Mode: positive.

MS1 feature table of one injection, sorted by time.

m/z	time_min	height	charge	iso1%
566.565	15.65	6.9e1	-	-
588.550	15.65	3.9e1	-	-
146.976	15.65	3.1e1	-	-
549.520	15.65	2.8e1	-	-
535.510	15.65	2.7e1	-	-
140.959	15.65	2.4e1	-	-
484.490	15.65	2.1e1	-	-
480.458	15.65	2.0e1	-	-
649.650	15.65	1.8e1	-	-
617.603	15.65	1.8e1	-	-
574.526	15.66	4.3e1	-	-
338.346	15.66	4.3e1	-	-
582.593	15.66	3.4e1	-	-
581.587	15.66	2.8e1	-	-
505.257	15.66	2.4e1	-	-
568.446	15.66	2.3e1	-	-
453.791	15.66	2.0e1	-	-
623.631	15.66	1.9e1	-	-
406.332	15.67	5.2e1	-	-
644.623	15.67	3.9e1	-	-
413.271	15.67	2.8e1	-	-
284.912	15.67	2.4e1	-	-
638.651	15.67	2.4e1	-	-
572.520	15.67	2.2e1	-	-
341.929	15.67	2.1e1	-	-
547.509	15.67	1.8e1	-	-
527.539	15.67	1.8e1	-	-
532.499	15.68	2.1e1	-	-
621.626	15.69	2.9e1	-	-
245.879	15.69	2.1e1	-	-
178.996	15.69	2.0e1	-	-
601.560	15.69	1.9e1	-	-
636.643	15.69	3.4e1	-	-
553.558	15.69	3.1e1	-	-
140.964	15.69	2.9e1	-	-
577.555	15.69	2.8e1	-	-
586.541	15.69	2.8e1	-	-
523.505	15.69	2.0e1	-	-
550.537	15.70	6.0e1	-	-
560.518	15.70	2.9e1	-	-
531.271	15.70	2.8e1	-	-
273.176	15.70	2.6e1	-	-
652.664	15.70	2.4e1	-	-
518.475	15.70	2.0e1	-	-
114.014	15.70	1.7e1	-	-
546.499	15.71	2.7e1	-	-
427.306	15.71	2.5e1	-	-
584.616	15.71	2.0e1	-	-
602.572	15.72	4.2e1	-	-
548.517	15.72	4.1e1	-	-
624.647	15.72	3.9e1	-	-
101.008	15.72	1.9e1	-	-
566.572	15.73	6.6e1	-	-
648.641	15.73	3.6e1	-	-
546.508	15.73	2.8e1	-	-
690.687	15.73	2.2e1	-	-
569.583	15.73	2.1e1	-	-
700.675	15.73	2.1e1	-	-
618.598	15.74	4.3e1	-	-
508.488	15.74	3.5e1	-	-
614.570	15.74	3.4e1	-	-
146.985	15.74	3.4e1	-	-
158.963	15.74	3.0e1	-	-
549.527	15.74	2.2e1	-	-
676.688	15.74	1.8e1	-	-
365.269	15.75	7.3e1	-	-
536.521	15.75	5.5e1	-	-
608.616	15.75	5.2e1	-	-
620.618	15.75	5.1e1	-	-
560.522	15.75	4.4e1	-	-
146.981	15.75	3.7e1	-	-
482.473	15.75	3.1e1	-	-
573.403	15.75	3.1e1	1	40
607.595	15.75	2.8e1	-	-
674.646	15.75	2.4e1	-	-
603.563	15.75	2.3e1	-	-
600.415	15.75	2.0e1	-	-
567.565	15.75	3.9e1	-	-
600.553	15.75	2.9e1	-	-
652.677	15.75	2.2e1	-	-
154.989	15.75	2.1e1	-	-
644.625	15.76	2.9e1	-	-
140.963	15.76	2.4e1	-	-
550.536	15.77	6.8e1	-	-
524.515	15.77	5.3e1	-	-
562.538	15.77	5.1e1	1	55
568.574	15.77	4.9e1	-	-
471.252	15.77	4.5e1	-	-
510.506	15.77	3.9e1	-	-
610.635	15.77	3.2e1	-	-
532.487	15.77	2.7e1	-	-
583.606	15.77	2.3e1	-	-
337.280	15.77	1.7e1	-	-
576.546	15.78	5.8e1	-	-
508.479	15.78	3.5e1	-	-
379.154	15.78	2.9e1	-	-
555.566	15.78	2.7e1	-	-
623.639	15.78	2.4e1	-	-
946.589	15.78	2.3e1	-	-
517.131	15.78	2.3e1	-	-
